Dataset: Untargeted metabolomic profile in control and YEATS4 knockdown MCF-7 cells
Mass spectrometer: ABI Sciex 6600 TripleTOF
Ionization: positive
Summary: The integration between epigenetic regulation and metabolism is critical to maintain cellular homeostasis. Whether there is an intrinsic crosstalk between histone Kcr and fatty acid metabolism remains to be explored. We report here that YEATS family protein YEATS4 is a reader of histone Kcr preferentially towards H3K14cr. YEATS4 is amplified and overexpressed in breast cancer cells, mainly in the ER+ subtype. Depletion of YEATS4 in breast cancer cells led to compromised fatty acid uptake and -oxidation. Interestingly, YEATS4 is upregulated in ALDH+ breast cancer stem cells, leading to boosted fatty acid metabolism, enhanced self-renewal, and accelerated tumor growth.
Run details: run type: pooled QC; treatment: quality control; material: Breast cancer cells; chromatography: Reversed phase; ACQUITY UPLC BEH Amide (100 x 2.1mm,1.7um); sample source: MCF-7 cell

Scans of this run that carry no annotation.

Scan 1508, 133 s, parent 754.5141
60.034, 46; 86.099, 126; 146.988, 114; 179.988, 46; 184.084, 331; 311.280, 46; 457.216, 46; 531.439, 46; 549.506, 92; 571.478, 261; 573.519, 1000; 613.556, 114; 655.450, 92; 695.492, 954; 711.460, 92; 714.549, 312; 728.539, 46; 752.213, 69

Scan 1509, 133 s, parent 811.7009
146.962, 19; 149.902, 19; 184.078, 859; 185.084, 56; 186.089, 19; 216.790, 19; 222.080, 19; 262.062, 126; 263.067, 37; 270.150, 19; 271.927, 19; 302.359, 19; 328.318, 19; 382.054, 19; 393.481, 19; 408.284, 19; 420.934, 19; 434.671, 19; 436.790, 19; 437.342, 19; 549.500, 37; 571.492, 94; 670.583, 75; 695.477, 106; 711.475, 37; 726.526, 94; 754.566, 1000; 811.697, 393

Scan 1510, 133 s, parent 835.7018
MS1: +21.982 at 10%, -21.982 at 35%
98.988, 32; 175.944, 16; 176.890, 16; 184.078, 1000; 185.084, 48; 186.087, 16; 189.047, 16; 202.008, 16; 209.218, 16; 216.222, 16; 219.905, 16; 241.194, 16; 244.055, 16; 244.255, 16; 250.299, 16; 262.053, 32; 262.283, 16; 273.824, 16; 279.699, 32; 279.857, 16; 292.273, 16; 407.435, 32; 410.413, 32; 720.583, 32; 811.637, 63; 817.581, 32; 817.702, 32; 835.711, 597

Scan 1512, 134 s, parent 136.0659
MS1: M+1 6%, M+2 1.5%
41.924, 14; 45.043, 14; 50.065, 17; 53.042, 14; 53.999, 14; 55.027, 17; 56.028, 14; 65.017, 66; 66.025, 17; 67.031, 50; 68.974, 17; 72.049, 17; 77.044, 33; 82.042, 17; 88.085, 17; 91.057, 33; 92.028, 351; 93.057, 17; 94.044, 83; 95.063, 17; 98.888, 17; 107.074, 33; 109.014, 83; 110.877, 17; 119.038, 1000; 121.092, 17; 121.926, 17; 136.066, 336

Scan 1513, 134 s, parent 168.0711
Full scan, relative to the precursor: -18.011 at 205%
41.040, 38; 42.037, 13; 45.034, 38; 51.024, 13; 53.039, 64; 54.034, 13; 55.020, 13; 58.000, 13; 65.038, 85; 67.054, 417; 77.042, 64; 78.034, 51; 79.060, 51; 81.048, 51; 93.061, 64; 94.067, 868; 95.052, 25; 96.051, 25; 106.069, 97; 110.059, 25; 119.044, 38; 122.062, 434; 123.063, 38; 138.065, 25; 148.044, 38; 149.074, 38; 150.060, 1000; 151.066, 25

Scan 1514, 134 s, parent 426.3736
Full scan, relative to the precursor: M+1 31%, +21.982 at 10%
60.085, 83; 69.070, 42; 81.072, 63; 85.032, 1000; 93.075, 42; 94.068, 63; 95.086, 42; 106.073, 21; 107.068, 21; 109.102, 21; 111.124, 42; 121.100, 21; 122.064, 42; 135.113, 21; 136.864, 21; 144.106, 42; 149.139, 21; 150.062, 83; 152.812, 21; 153.107, 21; 157.061, 21; 160.078, 21; 237.114, 42; 255.165, 42; 265.262, 63; 311.220, 63; 367.294, 83; 426.372, 499

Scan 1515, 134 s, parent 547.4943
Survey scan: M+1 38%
67.055, 55; 69.073, 69; 79.056, 41; 81.071, 118; 83.090, 41; 85.032, 41; 93.072, 41; 95.088, 69; 97.103, 83; 107.090, 41; 109.107, 41; 111.120, 41; 121.111, 55; 123.124, 28; 127.161, 14; 135.123, 55; 137.133, 41; 139.153, 14; 149.137, 55; 151.156, 41; 153.116, 14; 163.149, 28; 177.171, 41; 205.152, 28; 219.224, 55; 237.231, 176; 426.372, 69; 547.498, 1000

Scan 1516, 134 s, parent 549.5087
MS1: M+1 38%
55.057, 34; 55.920, 34; 57.067, 67; 67.058, 67; 71.090, 67; 81.072, 67; 83.090, 101; 93.069, 67; 95.088, 135; 97.102, 101; 109.102, 101; 111.124, 67; 113.132, 34; 120.080, 34; 121.100, 67; 123.124, 67; 125.071, 34; 127.116, 34; 135.123, 67; 137.138, 168; 139.112, 34; 219.218, 67; 237.227, 168; 239.236, 101; 347.196, 67; 507.570, 67; 547.495, 295; 549.516, 1000

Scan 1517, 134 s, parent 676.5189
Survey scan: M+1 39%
86.099, 12; 184.080, 1000; 535.497, 72; 676.524, 411

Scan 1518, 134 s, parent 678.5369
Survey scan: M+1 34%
184.080, 1000; 678.536, 405

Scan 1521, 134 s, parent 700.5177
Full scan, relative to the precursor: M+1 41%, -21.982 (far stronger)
86.095, 22; 146.988, 63; 184.080, 37; 280.268, 7; 413.219, 7; 454.311, 7; 495.460, 37; 517.439, 92; 547.512, 7; 548.499, 12; 549.510, 562; 559.497, 10; 641.446, 298; 690.530, 20; 700.519, 1000

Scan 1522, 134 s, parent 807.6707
86.102, 19; 146.995, 19; 184.082, 1000; 185.088, 19; 406.870, 19; 495.447, 48; 517.439, 83; 622.240, 19; 641.432, 206; 653.573, 19; 666.586, 19; 688.799, 19; 700.526, 798; 730.581, 19; 748.524, 19; 789.662, 19

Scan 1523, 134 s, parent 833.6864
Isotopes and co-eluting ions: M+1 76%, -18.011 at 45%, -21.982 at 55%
86.098, 28; 104.108, 28; 116.846, 14; 120.845, 14; 125.008, 14; 152.906, 14; 153.894, 14; 164.948, 14; 184.080, 1000; 185.084, 28; 185.903, 14; 186.145, 14; 200.210, 14; 248.944, 14; 250.125, 14; 254.012, 14; 257.758, 14; 272.136, 14; 273.187, 14; 351.069, 28; 382.736, 14; 393.026, 14; 415.732, 14; 421.136, 14; 481.242, 28; 807.666, 187; 815.677, 28; 816.235, 28

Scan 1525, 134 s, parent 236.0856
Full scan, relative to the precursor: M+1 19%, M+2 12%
57.947, 333; 70.046, 333; 71.093, 333; 78.042, 333; 89.978, 333; 105.093, 333; 108.057, 333; 110.072, 1000; 111.078, 1000; 111.869, 333; 118.955, 333; 119.079, 333; 123.074, 333; 136.072, 667; 141.894, 333; 144.063, 333; 154.890, 286; 155.161, 286; 158.861, 286; 159.070, 333; 164.136, 333; 170.972, 333; 190.129, 333; 194.783, 333; 201.076, 333; 218.121, 667; 232.793, 333; 236.083, 333

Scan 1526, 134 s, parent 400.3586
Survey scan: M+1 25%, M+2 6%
57.070, 23; 60.083, 92; 64.046, 12; 71.083, 12; 85.029, 1000; 86.096, 23; 93.051, 12; 95.092, 23; 108.994, 12; 109.105, 23; 113.129, 12; 123.125, 12; 137.140, 23; 144.106, 46; 146.034, 12; 148.058, 12; 161.947, 12; 174.907, 12; 187.164, 12; 210.240, 12; 221.218, 12; 224.055, 12; 230.167, 12; 236.224, 12; 239.244, 46; 257.266, 12; 341.280, 124; 400.363, 419

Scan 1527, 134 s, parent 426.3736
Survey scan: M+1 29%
60.083, 126; 83.089, 18; 85.032, 1000; 93.075, 18; 95.082, 18; 97.105, 18; 104.894, 18; 109.885, 18; 111.037, 18; 144.102, 70; 149.139, 18; 153.127, 18; 157.052, 18; 177.176, 18; 181.149, 18; 241.159, 18; 247.258, 18; 255.169, 35; 265.257, 35; 269.188, 35; 283.217, 18; 293.006, 18; 311.237, 18; 316.278, 18; 341.285, 35; 367.310, 88; 400.360, 135; 426.375, 730

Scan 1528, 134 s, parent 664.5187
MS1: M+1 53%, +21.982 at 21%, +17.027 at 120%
85.034, 29; 86.100, 19; 184.078, 1000; 426.378, 57; 521.478, 29; 522.480, 38; 523.489, 302; 551.353, 19; 552.336, 29; 608.431, 48; 664.515, 378

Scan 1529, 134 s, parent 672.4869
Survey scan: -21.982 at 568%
86.098, 190; 133.092, 190; 138.969, 95; 142.014, 95; 146.991, 190; 173.912, 95; 184.080, 1000; 200.980, 95; 206.248, 95; 220.819, 95; 223.847, 95; 227.124, 95; 291.071, 95; 313.289, 95; 321.813, 95; 361.663, 95; 381.282, 95; 385.793, 95; 391.721, 95; 394.147, 95; 411.821, 95; 489.388, 190; 521.475, 190; 523.489, 474; 608.424, 190; 613.423, 381; 664.523, 989; 672.495, 952

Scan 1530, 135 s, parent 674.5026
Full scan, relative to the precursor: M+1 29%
86.103, 48; 89.061, 48; 125.003, 48; 171.835, 48; 181.229, 48; 184.078, 617; 195.989, 48; 224.813, 48; 226.113, 48; 233.123, 48; 259.133, 48; 311.265, 96; 339.879, 48; 352.187, 48; 357.859, 48; 364.246, 48; 373.235, 48; 395.043, 48; 438.280, 48; 439.888, 48; 447.826, 48; 450.667, 48; 466.294, 48; 487.264, 48; 512.264, 48; 533.479, 1000; 672.498, 96; 674.504, 393

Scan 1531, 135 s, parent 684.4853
46.025, 69; 65.040, 138; 164.009, 346; 184.078, 138; 186.083, 69; 206.168, 69; 207.036, 138; 214.057, 69; 221.097, 138; 243.769, 69; 256.804, 69; 268.009, 69; 269.179, 69; 280.843, 69; 295.106, 138; 299.358, 69; 306.092, 69; 308.351, 69; 326.830, 69; 341.036, 208; 347.977, 69; 355.078, 479; 429.108, 346; 533.485, 277; 543.461, 277; 641.432, 346; 674.475, 208; 684.491, 1000

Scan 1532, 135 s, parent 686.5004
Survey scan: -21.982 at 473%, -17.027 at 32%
164.016, 79; 179.945, 39; 184.072, 79; 201.230, 39; 204.989, 39; 205.986, 39; 218.258, 39; 221.093, 39; 223.084, 39; 230.276, 39; 246.981, 39; 253.314, 39; 281.055, 39; 298.719, 39; 301.765, 39; 332.797, 39; 333.048, 39; 371.113, 79; 429.108, 79; 431.104, 79; 503.415, 79; 543.468, 79; 545.478, 1000; 627.411, 158; 641.407, 79; 643.466, 79; 649.480, 79; 684.476, 197

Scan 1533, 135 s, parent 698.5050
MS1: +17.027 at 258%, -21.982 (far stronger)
135.165, 52; 144.839, 52; 146.988, 52; 154.906, 52; 164.009, 105; 169.043, 52; 184.076, 209; 207.032, 52; 221.097, 52; 246.070, 52; 295.113, 52; 342.038, 105; 369.131, 105; 383.024, 52; 400.897, 52; 420.015, 52; 450.309, 52; 458.668, 52; 463.131, 52; 474.119, 52; 493.441, 105; 515.430, 105; 545.488, 353; 557.491, 105; 639.437, 209; 655.464, 105; 686.533, 105; 698.504, 1000

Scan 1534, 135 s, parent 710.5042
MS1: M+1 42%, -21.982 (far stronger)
56.994, 70; 115.055, 70; 117.076, 70; 120.975, 140; 135.123, 70; 150.059, 70; 156.897, 70; 164.018, 723; 184.076, 350; 185.084, 140; 186.087, 140; 187.085, 70; 193.205, 70; 208.111, 70; 331.148, 70; 347.940, 70; 350.998, 70; 351.354, 70; 450.336, 70; 453.306, 70; 456.264, 140; 476.310, 70; 547.492, 350; 569.477, 649; 621.896, 140; 639.423, 210; 667.453, 1000; 698.478, 280

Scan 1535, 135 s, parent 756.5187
86.102, 16; 98.986, 16; 146.983, 16; 164.007, 16; 184.080, 1000; 262.062, 133; 339.359, 16; 547.489, 16; 569.497, 32; 573.492, 24; 597.496, 16; 615.520, 47; 667.475, 24; 696.504, 16; 697.513, 73; 710.504, 170; 713.474, 16

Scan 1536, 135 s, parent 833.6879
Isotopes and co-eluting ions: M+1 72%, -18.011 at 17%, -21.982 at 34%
104.111, 23; 125.007, 23; 184.078, 1000; 185.086, 23; 186.051, 12; 189.084, 12; 191.049, 12; 207.032, 12; 210.229, 12; 221.149, 12; 246.030, 12; 254.066, 12; 262.058, 23; 339.861, 12; 350.177, 12; 353.372, 12; 355.089, 12; 357.072, 12; 360.971, 12; 362.393, 12; 362.979, 12; 567.437, 23; 573.469, 23; 615.531, 23; 697.513, 23; 756.574, 413; 815.665, 35; 833.689, 687

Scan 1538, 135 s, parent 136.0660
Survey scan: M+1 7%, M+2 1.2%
53.999, 23; 55.033, 12; 65.019, 46; 67.031, 128; 71.068, 12; 72.024, 12; 75.092, 12; 77.019, 23; 78.045, 12; 80.035, 12; 81.036, 12; 82.043, 46; 91.058, 35; 92.027, 310; 93.069, 12; 94.045, 58; 102.863, 12; 106.069, 12; 107.076, 23; 108.055, 23; 109.017, 58; 119.038, 1000; 120.084, 12; 136.065, 446

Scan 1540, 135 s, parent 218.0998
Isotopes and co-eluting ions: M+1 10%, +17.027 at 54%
53.036, 17; 56.058, 17; 83.064, 17; 84.047, 35; 90.059, 17; 91.056, 26; 102.059, 17; 117.056, 17; 118.068, 124; 128.051, 26; 130.071, 44; 145.079, 1000; 146.067, 44; 147.057, 172; 156.050, 17; 157.087, 44; 173.077, 35

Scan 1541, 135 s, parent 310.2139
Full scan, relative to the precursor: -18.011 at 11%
57.071, 268; 78.995, 268; 101.061, 268; 114.053, 268; 115.011, 134; 118.068, 268; 123.083, 134; 125.043, 134; 127.076, 134; 128.054, 268; 133.101, 134; 134.061, 134; 135.080, 134; 136.065, 134; 137.087, 134; 138.058, 134; 145.082, 535; 146.069, 134; 147.057, 268; 152.078, 268; 165.059, 268; 167.115, 134; 168.068, 134; 180.072, 758; 198.090, 268; 236.143, 401; 254.146, 535; 310.216, 1000

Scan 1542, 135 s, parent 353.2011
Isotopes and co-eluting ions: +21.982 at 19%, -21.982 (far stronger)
50.004, 74; 53.977, 74; 79.878, 74; 80.949, 74; 81.074, 74; 85.876, 74; 114.039, 74; 130.114, 74; 140.055, 74; 154.830, 74; 159.181, 74; 160.204, 74; 163.081, 74; 169.842, 74; 178.122, 74; 180.080, 74; 194.218, 74; 198.074, 148; 226.119, 74; 236.141, 148; 254.151, 74; 254.290, 74; 262.713, 74; 263.926, 74; 275.223, 1000; 278.065, 74; 283.020, 74; 288.260, 74

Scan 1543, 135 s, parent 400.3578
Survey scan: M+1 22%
43.053, 15; 57.071, 23; 60.083, 94; 71.087, 15; 83.083, 15; 85.030, 1000; 95.088, 15; 144.105, 47; 239.248, 31; 275.214, 23; 294.196, 15; 341.287, 63; 400.356, 393

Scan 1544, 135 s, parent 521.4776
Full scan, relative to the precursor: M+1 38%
57.070, 172; 81.073, 172; 85.034, 429; 95.088, 172; 107.090, 172; 119.099, 86; 120.067, 86; 121.103, 172; 123.116, 86; 127.118, 86; 137.141, 86; 144.105, 172; 146.145, 86; 174.088, 86; 188.999, 86; 193.205, 86; 211.216, 172; 213.771, 86; 219.228, 86; 231.243, 86; 237.229, 86; 238.974, 86; 239.233, 172; 245.724, 86; 267.146, 86; 341.277, 172; 400.359, 344; 521.474, 1000

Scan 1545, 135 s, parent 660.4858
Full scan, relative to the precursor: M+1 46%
95.092, 21; 121.108, 21; 134.048, 21; 135.118, 21; 171.878, 21; 184.083, 86; 193.799, 21; 204.022, 21; 211.219, 21; 217.069, 21; 222.124, 21; 225.876, 21; 237.237, 43; 240.945, 21; 242.023, 21; 247.295, 21; 251.951, 21; 252.239, 21; 260.218, 21; 280.272, 21; 283.228, 21; 302.123, 21; 304.159, 21; 311.267, 21; 313.933, 21; 407.922, 43; 519.458, 1000; 521.468, 126

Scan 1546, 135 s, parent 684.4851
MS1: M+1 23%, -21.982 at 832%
87.892, 40; 120.968, 80; 130.108, 40; 147.068, 40; 156.150, 40; 164.012, 408; 171.086, 40; 176.229, 40; 184.077, 80; 207.050, 40; 221.099, 80; 223.767, 40; 281.059, 80; 294.736, 40; 307.110, 40; 309.182, 40; 325.233, 40; 336.975, 40; 341.020, 120; 355.091, 120; 356.936, 80; 429.101, 490; 519.448, 277; 521.487, 160; 543.460, 214; 641.442, 454; 651.145, 80; 684.475, 1000

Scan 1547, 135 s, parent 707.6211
125.002, 11; 184.081, 1000; 185.082, 173; 186.085, 11

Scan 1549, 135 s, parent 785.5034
86.098, 22; 104.112, 22; 121.109, 22; 184.081, 1000; 185.082, 77; 186.081, 11; 210.935, 11; 262.066, 22; 286.183, 11; 315.364, 11; 341.240, 11; 346.984, 11; 391.064, 11; 400.823, 11; 415.055, 11; 425.444, 11; 444.494, 11; 452.204, 11; 504.361, 11; 513.205, 11; 626.558, 22; 643.565, 22; 644.567, 74; 700.514, 123; 726.551, 22; 727.544, 22; 767.661, 22; 776.600, 163

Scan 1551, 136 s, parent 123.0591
40.000, 16; 41.027, 48; 42.038, 209; 42.966, 14; 48.047, 14; 48.969, 14; 50.906, 14; 51.024, 16; 52.024, 14; 52.932, 16; 53.041, 87; 54.998, 16; 56.024, 14; 59.998, 16; 67.030, 16; 70.035, 16; 78.037, 306; 79.032, 16; 80.053, 1000; 81.053, 16; 82.059, 16; 95.058, 16; 96.045, 32; 105.049, 32; 106.034, 32; 107.065, 16; 108.074, 32; 123.059, 188

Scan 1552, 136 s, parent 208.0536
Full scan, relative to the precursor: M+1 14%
43.056, 116; 45.034, 58; 45.988, 116; 56.050, 290; 57.073, 58; 58.994, 174; 61.011, 1000; 67.041, 58; 68.052, 116; 74.061, 116; 76.022, 174; 78.035, 116; 80.051, 290; 82.066, 232; 85.013, 58; 86.994, 116; 88.022, 232; 94.067, 58; 97.060, 58; 99.064, 58; 105.006, 58; 106.046, 58; 114.039, 174; 138.055, 116; 160.048, 116; 178.131, 174; 192.146, 116; 193.154, 626

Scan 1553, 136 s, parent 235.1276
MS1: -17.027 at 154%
43.019, 33; 56.052, 33; 57.070, 33; 61.011, 33; 67.046, 33; 70.065, 328; 81.045, 33; 82.064, 33; 83.067, 33; 93.050, 33; 94.049, 33; 95.088, 33; 101.065, 66; 105.046, 33; 110.072, 1000; 111.047, 33; 112.024, 33; 137.074, 66; 138.074, 66; 154.076, 99; 162.108, 99; 166.067, 66; 189.121, 66; 193.154, 132; 207.127, 66; 208.172, 99; 217.125, 66; 235.125, 426

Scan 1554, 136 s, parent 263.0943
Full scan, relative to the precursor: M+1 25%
58.994, 51; 70.028, 26; 74.007, 26; 86.008, 418; 86.993, 51; 88.037, 26; 90.061, 26; 92.005, 26; 100.023, 77; 104.052, 26; 107.019, 26; 110.073, 26; 114.038, 26; 116.836, 51; 117.060, 51; 118.066, 77; 121.052, 51; 121.894, 26; 130.066, 103; 132.013, 1000; 144.085, 51; 148.022, 51; 158.089, 240; 174.046, 309; 176.050, 51; 190.071, 77; 192.042, 51; 263.091, 128

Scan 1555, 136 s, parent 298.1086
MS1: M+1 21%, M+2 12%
61.012, 47; 66.036, 12; 67.063, 12; 69.041, 12; 71.011, 12; 72.080, 12; 74.098, 12; 75.034, 23; 76.965, 12; 87.044, 12; 96.927, 12; 97.031, 35; 103.022, 23; 107.038, 12; 119.049, 12; 122.152, 12; 123.067, 12; 130.063, 12; 132.087, 12; 136.065, 1000; 143.964, 12; 145.035, 35; 145.175, 12; 150.026, 12; 153.069, 12; 157.057, 12; 174.040, 23; 177.073, 12

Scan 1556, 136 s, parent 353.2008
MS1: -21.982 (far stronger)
78.987, 49; 92.977, 49; 101.945, 49; 113.051, 49; 129.851, 49; 133.098, 49; 136.065, 245; 147.054, 49; 148.164, 49; 162.135, 98; 168.192, 49; 187.072, 49; 210.182, 49; 212.251, 49; 217.065, 49; 220.982, 49; 223.748, 49; 236.171, 49; 242.203, 49; 249.201, 98; 264.239, 49; 275.218, 1000; 289.846, 49; 292.208, 49; 295.192, 49; 298.368, 147; 309.158, 49; 310.078, 49

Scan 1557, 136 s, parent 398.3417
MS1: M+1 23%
60.084, 149; 71.089, 60; 85.032, 1000; 93.072, 60; 111.063, 30; 135.123, 60; 135.884, 30; 137.140, 30; 138.961, 30; 139.110, 60; 144.104, 119; 152.970, 30; 157.059, 30; 159.086, 30; 163.149, 30; 168.076, 30; 171.018, 60; 181.009, 30; 182.142, 30; 219.224, 60; 237.233, 60; 257.802, 60; 275.225, 60; 283.202, 89; 321.223, 60; 339.283, 60; 394.883, 60; 398.337, 316

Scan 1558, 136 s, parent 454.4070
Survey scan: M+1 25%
60.083, 188; 75.045, 47; 85.029, 1000; 86.036, 47; 102.861, 47; 104.059, 47; 114.946, 47; 127.151, 94; 144.107, 94; 144.915, 47; 163.138, 47; 180.152, 47; 184.056, 47; 185.861, 47; 199.181, 47; 209.193, 94; 209.995, 47; 223.212, 47; 226.060, 47; 237.209, 47; 241.119, 47; 246.855, 47; 275.286, 141; 281.163, 47; 282.292, 273; 395.333, 141; 398.343, 141; 454.401, 577

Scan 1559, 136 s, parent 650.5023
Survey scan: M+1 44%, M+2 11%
86.099, 11; 184.079, 1000; 440.285, 11; 454.410, 22; 509.493, 22; 650.500, 208

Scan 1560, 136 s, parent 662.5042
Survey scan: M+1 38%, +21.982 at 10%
184.076, 25; 211.214, 10; 280.275, 10; 311.274, 10; 521.478, 1000; 650.504, 22

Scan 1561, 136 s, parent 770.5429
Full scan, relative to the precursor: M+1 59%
86.098, 56; 152.902, 14; 154.104, 14; 156.174, 14; 162.959, 56; 184.081, 167; 222.166, 14; 237.101, 14; 237.746, 14; 243.721, 14; 262.055, 14; 265.202, 14; 399.210, 14; 420.075, 14; 425.197, 14; 426.018, 14; 426.282, 14; 429.363, 14; 440.722, 14; 521.478, 1000; 563.489, 28; 629.566, 118; 662.484, 42; 672.512, 28; 711.466, 209; 752.558, 28; 768.160, 28; 770.542, 992

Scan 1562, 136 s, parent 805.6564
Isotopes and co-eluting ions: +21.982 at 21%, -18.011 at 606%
86.098, 24; 104.105, 24; 162.954, 12; 166.032, 12; 168.180, 12; 184.077, 1000; 184.774, 12; 185.105, 12; 186.081, 12; 235.099, 12; 252.132, 12; 256.266, 12; 261.046, 12; 269.056, 12; 269.799, 12; 366.761, 12; 370.116, 12; 409.107, 12; 416.264, 12; 423.137, 24; 629.584, 37; 651.583, 24; 711.451, 66; 746.494, 24; 770.553, 209; 787.632, 49; 803.181, 24; 805.653, 496

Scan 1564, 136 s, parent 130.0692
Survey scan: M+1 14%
41.042, 59; 42.035, 25; 43.057, 29; 45.027, 25; 45.950, 25; 48.026, 25; 48.998, 25; 51.006, 29; 51.985, 25; 52.922, 25; 53.041, 29; 54.949, 25; 55.071, 25; 56.052, 25; 57.075, 88; 61.012, 25; 61.954, 25; 70.067, 59; 74.098, 59; 77.040, 654; 78.046, 29; 83.059, 118; 87.094, 25; 102.049, 88; 103.059, 440; 105.051, 59; 128.053, 88; 130.071, 1000

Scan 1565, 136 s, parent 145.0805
41.041, 38; 43.911, 38; 45.966, 38; 54.034, 131; 55.016, 44; 57.071, 88; 61.999, 44; 62.931, 700; 65.043, 44; 68.051, 44; 71.061, 44; 72.055, 44; 75.060, 44; 77.038, 88; 82.031, 175; 83.014, 44; 85.033, 44; 91.056, 287; 99.060, 88; 103.054, 44; 103.966, 88; 117.066, 44; 118.069, 1000; 127.146, 44; 128.053, 175; 130.064, 88; 131.964, 88; 145.082, 219

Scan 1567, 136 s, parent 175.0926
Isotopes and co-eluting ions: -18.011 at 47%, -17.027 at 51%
44.052, 60; 45.044, 20; 53.041, 20; 59.052, 20; 60.055, 40; 66.045, 20; 67.058, 20; 70.068, 40; 74.930, 20; 77.040, 158; 84.047, 20; 86.006, 20; 87.011, 40; 91.054, 60; 93.045, 20; 103.055, 79; 104.053, 117; 105.035, 79; 117.063, 40; 118.069, 60; 128.051, 117; 130.071, 992; 132.048, 1000; 140.060, 60; 146.066, 60; 156.076, 40; 157.084, 99; 158.064, 60

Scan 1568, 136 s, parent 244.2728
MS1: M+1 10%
41.040, 135; 44.051, 68; 55.055, 135; 57.072, 68; 69.069, 68; 77.043, 68; 79.057, 135; 83.094, 135; 95.090, 135; 97.105, 135; 98.082, 68; 100.077, 68; 103.052, 68; 104.052, 68; 107.089, 68; 109.914, 68; 111.084, 68; 112.055, 68; 114.054, 68; 121.104, 338; 123.048, 68; 125.104, 68; 130.069, 1000; 132.048, 135; 135.075, 68; 137.131, 68; 144.078, 135; 146.062, 135
